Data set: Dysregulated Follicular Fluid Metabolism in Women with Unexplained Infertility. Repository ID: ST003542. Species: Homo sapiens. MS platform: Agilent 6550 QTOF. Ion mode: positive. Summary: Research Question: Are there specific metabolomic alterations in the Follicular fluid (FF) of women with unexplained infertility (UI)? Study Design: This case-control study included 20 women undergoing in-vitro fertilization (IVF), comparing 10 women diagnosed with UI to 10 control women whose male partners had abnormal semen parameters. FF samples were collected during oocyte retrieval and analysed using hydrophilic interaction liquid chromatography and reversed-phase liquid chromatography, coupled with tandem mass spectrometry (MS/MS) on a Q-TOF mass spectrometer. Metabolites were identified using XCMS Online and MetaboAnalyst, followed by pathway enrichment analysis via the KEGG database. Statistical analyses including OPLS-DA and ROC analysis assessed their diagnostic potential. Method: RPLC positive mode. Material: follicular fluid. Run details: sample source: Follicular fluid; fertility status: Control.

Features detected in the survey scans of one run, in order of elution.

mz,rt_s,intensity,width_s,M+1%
483.2431,515,1.1e4,23,27
551.3092,515,1.1e4,18,54
227.1977,515,8.4e3,36,-
531.3382,515,7.7e3,23,-
564.3409,515,6.2e3,17,-
464.3080,515,5.2e3,23,-
507.2432,515,5.0e3,20,-
271.6551,515,5.0e3,23,-
616.4548,515,3.8e3,20,-
473.3404,515,2.5e3,23,-
620.4298,518,1.6e4,26,36
526.3895,518,1.4e4,23,30
590.3145,518,1.2e4,26,34
330.3325,518,9.7e3,26,25
798.9712,518,8.4e3,18,81
963.6303,518,7.1e3,20,50
442.2229,518,7.1e3,23,-
810.9713,518,6.4e3,14,81
973.6150,518,5.5e3,21,-
554.4195,518,4.9e3,23,-
240.0971,518,3.2e3,26,-
648.4594,518,3.1e3,17,-
531.8208,518,3.1e3,21,-
287.6302,518,2.9e3,20,-
790.9818,518,2.9e3,14,-
251.0438,518,2.8e3,14,-
547.7949,518,2.4e3,14,-
806.9575,518,2.3e3,14,79
786.9712,520,8.3e3,26,87
575.3693,520,4.5e3,21,-
625.3855,520,3.6e3,21,-
550.3211,520,3.1e3,22,-
436.2779,520,2.9e3,17,-
794.9575,520,2.6e3,17,86
778.9821,520,2.5e3,17,109
449.3417,520,1.9e3,29,-
586.2295,520,1.7e3,17,-
800.4775,520,1.7e3,19,-
570.4144,525,1.6e4,26,26
664.4555,525,1.2e4,26,35
124.9984,525,5.7e3,75,-
534.7918,525,3.0e3,17,-
519.8209,525,3.0e3,22,-
669.4112,525,2.7e3,22,-
766.9828,525,2.5e3,23,89
692.4866,525,2.5e3,19,-
535.7984,525,2.4e3,43,-
574.4249,525,1.9e3,14,-
517.3659,525,1.4e3,14,-
614.4404,529,1.2e4,26,31
774.9716,529,8.3e3,26,99
535.2934,529,8.0e3,59,-
708.4813,529,7.7e3,26,49
619.3960,529,3.8e3,23,-
512.4085,529,3.7e3,57,-
949.6151,529,3.7e3,30,49
782.9573,529,3.0e3,19,68
296.6640,529,2.7e3,43,-
289.1760,529,2.3e3,43,-
288.6762,529,2.3e3,40,-
297.1641,529,2.1e3,40,-
736.5106,529,1.7e3,17,-
590.4190,532,4.8e3,34,41
919.6647,532,4.5e3,29,58
713.4358,532,2.2e3,17,-
658.4662,537,9.1e3,29,34
752.5071,537,5.4e3,34,44
439.1864,537,5.1e3,61,-
507.8203,537,5.0e3,40,-
634.4452,537,5.0e3,34,43
556.4336,537,3.3e3,55,-
599.4382,537,3.3e3,43,-
686.4972,537,2.5e3,18,-
663.4217,537,2.4e3,18,-
425.2823,537,1.7e3,26,-
871.5825,537,1.6e3,26,-
269.2230,541,9.3e3,47,23
702.4926,541,5.8e3,29,43
895.6649,541,5.4e3,26,51
770.9580,541,4.5e3,33,75
796.5320,541,3.3e3,32,-
526.4239,541,3.1e3,26,-
600.4574,541,2.8e3,49,-
462.2923,541,1.4e3,20,-
678.4708,544,6.0e3,32,34
322.2239,544,5.9e3,40,26
770.4593,544,1.8e3,23,-
613.4116,544,1.6e3,26,-
754.9825,549,3.6e3,35,92
419.2511,549,2.3e3,35,-
788.4796,549,2.2e3,40,142
440.1901,549,1.8e3,35,-
516.8121,549,1.8e3,29,-
171.1355,549,1.5e3,15,-
775.9788,552,9.2e3,34,82
921.6792,552,5.7e3,23,47
258.1072,552,5.6e3,66,-
746.5184,552,3.8e3,28,-
998.6495,552,3.0e3,23,-
840.5573,552,2.6e3,20,-
644.4865,552,2.5e3,23,-
288.2652,552,2.4e3,47,-
767.9872,552,2.1e3,40,95
999.6512,555,1.1e4,39,-
407.7635,555,8.1e3,20,48
722.4967,555,5.5e3,31,40
536.2967,555,5.3e3,47,-
540.3418,555,4.7e3,43,-
614.4734,555,2.7e3,24,-
783.9646,555,2.6e3,35,67
399.7745,555,2.4e3,17,-
801.4890,555,1.5e3,12,-
305.2438,558,1.5e4,26,25
313.2698,558,1.2e4,62,24
282.2184,558,1.2e4,26,20
280.6522,558,8.8e3,30,28
437.1714,558,7.4e3,45,-
592.3317,558,7.1e3,33,36
438.2930,558,6.7e3,36,27
766.5219,558,5.6e3,26,37
335.1629,558,3.6e3,27,-
361.2549,558,3.3e3,24,-
371.2500,558,3.3e3,30,-
255.2071,558,2.6e3,30,-
347.2523,558,2.4e3,21,-
658.4990,558,2.3e3,16,-
353.3158,558,2.3e3,17,-
790.5433,558,2.2e3,17,-
688.5122,558,2.0e3,12,-
329.2436,560,1.5e4,25,26
485.2586,560,1.0e4,25,29
560.3049,560,9.4e3,25,32
353.2606,560,8.2e3,14,-
351.2255,560,7.7e3,22,-
349.2702,560,6.0e3,33,26
319.1906,560,5.4e3,21,-
598.4495,560,5.3e3,25,-
232.0727,560,5.2e3,25,-
570.2593,560,5.2e3,21,-
346.2702,560,4.9e3,22,-
810.5485,560,4.2e3,25,48
541.3275,560,3.5e3,25,-
311.2311,560,3.4e3,47,-
255.2277,560,3.4e3,28,-
623.3182,560,3.0e3,18,-
585.2229,560,2.9e3,36,-
554.4201,560,2.9e3,19,-
304.2583,560,2.8e3,17,-
287.2333,560,2.7e3,29,-
352.3142,560,2.7e3,39,-
586.2282,560,2.5e3,19,-
572.2567,560,2.4e3,13,-
653.2929,560,2.4e3,13,-
159.1148,560,2.2e3,22,-
702.5240,560,2.0e3,16,-
342.2599,560,1.9e3,26,-
379.2786,565,1.4e4,19,-
594.3465,565,1.2e4,22,33
415.3150,565,1.1e4,22,33
398.2369,565,1.1e4,89,25
339.2850,565,9.6e3,25,28
492.3405,565,9.3e3,29,36
357.2919,565,5.8e3,19,-
596.3632,565,5.3e3,29,45
251.0441,565,5.1e3,19,-
250.0837,565,4.0e3,22,-
395.2938,565,3.6e3,22,-
854.5736,565,3.2e3,26,-
445.2654,565,3.2e3,19,-
441.3660,565,3.1e3,16,-
408.7699,565,3.1e3,21,77
576.2731,565,3.0e3,16,-
789.9932,565,3.0e3,16,-
581.2942,565,2.9e3,29,-
375.3200,565,2.5e3,16,-
412.2814,565,2.4e3,19,-
179.6154,565,2.4e3,16,-
384.1885,565,2.4e3,19,-
271.2021,565,2.4e3,19,-
457.3471,565,2.3e3,19,-
346.2147,565,2.2e3,25,-
323.2521,565,2.1e3,16,-
271.2380,565,2.1e3,13,-
298.2199,565,2.1e3,19,-
390.2070,565,2.0e3,13,-
279.2074,565,1.9e3,19,-
133.0995,565,1.9e3,19,-
443.2431,565,1.9e3,22,-
345.2747,565,1.9e3,19,-
221.1509,565,1.9e3,19,-
924.4335,565,1.8e3,26,-
175.1455,565,1.8e3,19,-
407.3105,568,1.4e4,19,35
337.2105,568,1.2e4,29,25
464.3089,568,1.2e4,26,33
265.2496,568,1.2e4,25,21
413.3004,568,1.2e4,22,36
238.2501,568,1.1e4,20,17
301.1374,568,1.0e4,29,20
345.1510,568,8.8e3,26,-
307.2593,568,8.8e3,19,-
452.3690,568,8.6e3,23,-
419.2893,568,8.4e3,19,32
379.2478,568,8.1e3,29,34
318.3119,568,8.0e3,29,32
487.3318,568,7.9e3,41,-
298.3416,568,6.8e3,38,-
429.2939,568,6.3e3,19,-
465.3520,568,6.3e3,23,-
414.3518,568,6.2e3,22,-
240.2654,568,6.0e3,22,-
476.3683,568,6.0e3,23,-
247.2391,568,5.7e3,29,-
375.2846,568,4.5e3,22,-
348.2865,568,4.5e3,19,-
409.3253,568,4.5e3,19,-
642.4717,568,4.3e3,26,-
463.3355,568,4.3e3,29,-
686.4982,568,3.7e3,26,-
321.2065,568,3.5e3,23,-
442.3642,568,3.5e3,19,-
425.2996,568,3.4e3,16,-
517.2221,568,3.4e3,39,-
354.3327,568,3.3e3,47,-
552.2602,568,3.3e3,29,-
411.2812,568,3.3e3,19,-
461.3183,568,3.3e3,35,-
368.2812,568,3.1e3,47,-
528.4173,568,3.1e3,16,-
367.1322,568,3.1e3,19,-
328.3161,568,3.0e3,20,-
268.2603,568,3.0e3,19,-
387.1793,568,2.9e3,19,-
584.4660,568,2.9e3,26,-
405.3307,568,2.9e3,16,-
453.3658,568,2.8e3,16,-
389.2995,568,2.7e3,16,-
405.2945,568,2.6e3,29,-
411.3210,568,2.5e3,16,-
299.2336,568,2.5e3,39,-
477.3612,568,2.4e3,19,-
468.3688,568,2.4e3,11,-
313.2116,568,2.4e3,38,-
161.1300,568,2.4e3,19,-
554.3522,568,2.4e3,19,-
395.2206,568,2.3e3,16,-
365.3083,568,2.3e3,16,-
438.1748,568,2.2e3,30,-
324.2141,568,2.2e3,35,-
473.2600,568,2.2e3,13,-
117.0686,568,2.1e3,13,-
443.3104,568,2.0e3,21,-
109.0635,568,2.0e3,29,-
378.2051,568,2.0e3,11,-
417.2917,568,2.0e3,16,-
235.1675,568,2.0e3,19,-
725.3342,568,2.0e3,13,-
396.2999,568,2.0e3,12,-
385.3037,568,1.9e3,13,-
361.3040,568,1.9e3,29,-
147.1147,568,1.8e3,13,-
338.2564,568,1.6e3,22,-
494.3544,570,1.5e4,29,33
529.3267,570,9.3e3,29,58
363.2737,570,3.9e3,23,-
303.2650,570,3.3e3,18,-
542.8328,570,3.2e3,11,-
291.2650,570,2.9e3,11,-
351.2842,570,2.6e3,26,-
431.3095,570,2.5e3,32,-
473.3182,570,2.4e3,16,-
394.3265,570,2.4e3,13,-
396.2275,570,2.3e3,11,-
285.2548,570,2.1e3,11,-
712.3276,570,1.9e3,20,-
279.0907,570,1.9e3,26,-
129.9923,570,1.8e3,30,-
896.4029,570,1.8e3,26,-
332.3270,574,6.0e3,56,35
791.0029,574,4.3e3,25,73
475.3333,574,2.6e3,28,-
590.3546,574,2.6e3,16,-
804.0088,574,2.2e3,13,100
730.5239,574,2.2e3,16,-
598.2875,576,6.6e3,37,35
355.2566,576,6.3e3,34,-
422.7866,576,6.0e3,23,60
598.3797,576,5.8e3,30,50
350.3015,576,4.4e3,32,-
414.7969,576,2.0e3,16,-
628.4902,576,1.9e3,19,-
466.3245,581,1.2e4,26,29
550.8228,581,3.6e3,20,-
534.3857,584,1.5e4,28,-
535.3499,584,8.9e3,28,69
551.3257,584,7.2e3,23,60
568.3679,584,6.9e3,21,-
813.0052,584,4.2e3,20,75
797.0281,584,3.8e3,20,120
447.7942,584,3.1e3,17,74
340.3162,584,2.8e3,28,-
310.6799,584,2.5e3,17,-
833.9972,584,2.0e3,17,-
627.4679,584,1.9e3,17,-
311.3049,587,7.5e3,37,-
454.3841,587,6.2e3,43,-
608.3165,587,4.7e3,34,-
311.1806,587,3.0e3,14,-
371.2237,587,3.0e3,28,-
808.0255,587,2.5e3,17,74
293.2800,587,2.0e3,14,-
564.3773,590,6.3e3,30,-
186.6234,590,4.7e3,24,-
461.2433,590,2.9e3,15,-
365.2998,593,7.5e3,16,-
861.4853,593,6.3e3,13,77
600.3948,593,5.1e3,24,-
614.2597,593,4.8e3,37,-
280.2603,593,4.2e3,18,-
357.2746,593,3.4e3,26,-
535.2309,593,3.2e3,15,-
626.4789,593,2.9e3,16,-
416.3654,596,1.4e4,30,-
371.3116,596,1.4e4,21,-
381.2729,596,1.3e4,25,30
325.3080,596,8.2e3,31,-
489.3496,596,7.7e3,24,-
613.2544,596,6.3e3,40,-
397.2373,596,4.7e3,15,-
599.8053,596,4.7e3,15,88
677.2865,596,4.1e3,11,-
445.3256,596,4.0e3,21,-
691.3055,596,3.8e3,13,-
351.3169,596,3.8e3,34,-
319.2588,596,3.7e3,29,-
670.5042,596,3.4e3,11,-
141.0679,596,2.7e3,39,-
376.3155,599,1.6e4,28,-
121.0269,599,1.6e4,28,-
268.2967,599,1.6e4,27,-
535.3912,599,1.3e4,40,-
532.3681,599,1.3e4,30,-
324.3223,599,1.2e4,25,-
700.3660,599,1.2e4,25,37
951.5194,599,1.1e4,17,53
279.1557,599,1.0e4,44,-
335.2907,599,1.0e4,36,-
113.1310,599,7.9e3,21,-
604.3043,599,7.4e3,27,-
377.3329,599,5.9e3,38,-
934.5995,599,5.5e3,12,-
163.0369,599,4.9e3,15,-
167.0314,599,4.7e3,15,-
698.3404,599,4.2e3,11,-
442.3830,599,3.7e3,18,-
424.3792,599,3.1e3,11,-
606.3033,599,3.0e3,21,-
697.3623,602,1.4e4,15,26
675.2540,602,1.1e4,17,36
710.3865,602,9.7e3,21,44
695.3467,602,8.5e3,17,-
533.3736,602,8.0e3,27,-
336.3221,602,7.7e3,48,-
297.2180,602,7.6e3,53,-
763.3892,602,6.9e3,17,-
429.3303,602,6.4e3,28,-
576.3972,602,5.7e3,21,-
467.3714,602,5.7e3,45,-
379.2801,602,4.3e3,14,-
557.3746,602,3.9e3,21,-
319.2965,602,3.6e3,17,-
577.3979,602,3.6e3,21,-
469.3237,605,1.4e4,21,-
515.3645,605,9.3e3,24,-
413.3362,605,8.4e3,29,-
493.3853,605,7.8e3,25,-
389.3366,605,7.3e3,45,-
559.3900,605,7.2e3,26,-
304.2985,605,7.0e3,44,-
441.3285,605,5.9e3,26,-
483.3717,605,5.4e3,18,-
417.3317,605,5.2e3,39,-
363.3575,605,5.1e3,12,-
296.2910,605,4.9e3,12,-
268.2604,605,4.7e3,12,-
558.3819,605,4.0e3,21,-
382.3664,605,4.0e3,21,-
318.2467,605,3.5e3,24,-
514.4410,608,1.5e4,24,-
431.3472,608,1.5e4,36,36
473.3535,608,1.3e4,24,38
352.3534,608,1.2e4,24,-
541.3811,608,1.2e4,27,39
495.4019,608,1.2e4,15,-
456.3995,608,1.2e4,21,43
471.3388,608,1.2e4,24,-
445.3612,608,1.1e4,36,-
474.4453,608,9.8e3,18,-
512.4213,608,9.7e3,36,49
459.3401,608,9.5e3,24,-
